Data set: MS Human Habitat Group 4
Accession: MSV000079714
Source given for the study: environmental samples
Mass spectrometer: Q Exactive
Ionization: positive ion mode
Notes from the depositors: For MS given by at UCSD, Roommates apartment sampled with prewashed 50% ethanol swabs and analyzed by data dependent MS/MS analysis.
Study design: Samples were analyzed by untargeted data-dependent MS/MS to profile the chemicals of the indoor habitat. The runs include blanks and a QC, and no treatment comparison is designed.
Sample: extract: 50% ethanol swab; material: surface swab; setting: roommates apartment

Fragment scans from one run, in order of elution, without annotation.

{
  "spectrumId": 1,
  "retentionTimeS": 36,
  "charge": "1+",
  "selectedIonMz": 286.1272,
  "data": [[81.0712, 585], [83.0504, 635], [84.0453, 473], [85.0298, 648], [87.0453, 884], [89.0608, 459], [95.0506, 815], [97.0658, 447], [99.0455, 976], [109.0660, 573], [113.0612, 999], [113.9652, 659], [116.0721, 981], [125.0614, 697], [128.0723, 709], [139.0755, 404], [154.0881, 895], [158.0938, 597], [167.0722, 575], [171.0649, 534], [189.0093, 912], [226.8957, 504]]
}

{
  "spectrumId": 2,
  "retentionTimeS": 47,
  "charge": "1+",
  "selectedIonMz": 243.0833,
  "data": [[86.0612, 123], [86.0977, 125], [95.0496, 209], [109.0651, 162], [111.0453, 121], [123.0454, 129], [123.0806, 159], [125.0597, 150], [137.0597, 150], [155.0700, 197], [156.9966, 153], [167.0706, 141], [175.0074, 137], [179.0726, 181], [181.0493, 151], [185.0450, 114], [193.0031, 128], [203.0253, 212], [220.0014, 123], [220.9992, 124], [226.1073, 274], [243.0833, 999]]
}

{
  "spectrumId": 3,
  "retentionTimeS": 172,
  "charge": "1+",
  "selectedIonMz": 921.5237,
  "data": [[921.5226, 999]]
}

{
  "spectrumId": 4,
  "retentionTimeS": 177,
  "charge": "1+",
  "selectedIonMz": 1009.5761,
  "data": [[1009.5752, 999]]
}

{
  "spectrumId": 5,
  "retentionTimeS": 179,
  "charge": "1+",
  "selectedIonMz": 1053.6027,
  "data": [[1053.6011, 999]]
}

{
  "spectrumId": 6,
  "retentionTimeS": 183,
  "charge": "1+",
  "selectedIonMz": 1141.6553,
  "data": [[1141.6538, 999]]
}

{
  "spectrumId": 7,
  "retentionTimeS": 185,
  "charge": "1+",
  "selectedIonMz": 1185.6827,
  "data": [[1185.6798, 999]]
}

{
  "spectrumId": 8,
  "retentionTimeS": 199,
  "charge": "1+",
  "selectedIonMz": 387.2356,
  "data": [[89.0601, 8], [387.2346, 999]]
}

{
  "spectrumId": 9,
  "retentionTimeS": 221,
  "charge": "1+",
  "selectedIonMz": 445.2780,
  "data": [[89.0601, 14], [99.0443, 6], [107.0858, 6], [125.0961, 10], [133.0858, 8], [445.2766, 999]]
}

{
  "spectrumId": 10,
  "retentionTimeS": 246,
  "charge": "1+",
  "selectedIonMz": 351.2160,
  "data": [[81.0704, 65], [83.0862, 38], [87.0446, 42], [93.0703, 48], [95.0496, 39], [95.0859, 79], [97.0652, 41], [99.0444, 65], [101.0599, 48], [105.0701, 39], [107.0858, 71], [109.0650, 57], [109.1015, 50], [119.0857, 43], [121.1011, 50], [123.0805, 54], [125.0963, 48], [133.1028, 37], [135.0804, 44], [149.0961, 40], [333.2107, 42], [351.2139, 999]]
}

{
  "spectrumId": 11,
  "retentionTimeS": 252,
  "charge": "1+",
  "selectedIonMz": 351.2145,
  "data": [[81.0705, 768], [85.0661, 467], [91.0557, 656], [93.0703, 955], [95.0870, 999], [97.0663, 421], [99.0443, 702], [101.0600, 608], [105.0702, 469], [107.0859, 754], [109.0650, 555], [109.1014, 838], [111.0807, 503], [119.0858, 508], [121.1013, 650], [123.0821, 627], [125.0963, 574], [133.1011, 523], [135.0822, 585], [149.0980, 449], [165.0909, 509], [333.2117, 446]]
}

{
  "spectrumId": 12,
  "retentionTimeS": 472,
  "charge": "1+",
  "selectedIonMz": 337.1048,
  "data": [[149.0709, 257], [150.0762, 35], [164.9505, 52], [213.1134, 94], [230.8775, 38], [232.8735, 34], [246.8888, 87], [248.8885, 48], [254.1418, 30], [262.8865, 39], [272.8664, 184], [274.8693, 129], [290.8466, 24], [290.8770, 225], [292.8747, 187], [296.1501, 452], [297.1594, 41], [308.8132, 64], [314.8239, 45], [318.7957, 29], [326.8221, 44], [337.1043, 999]]
}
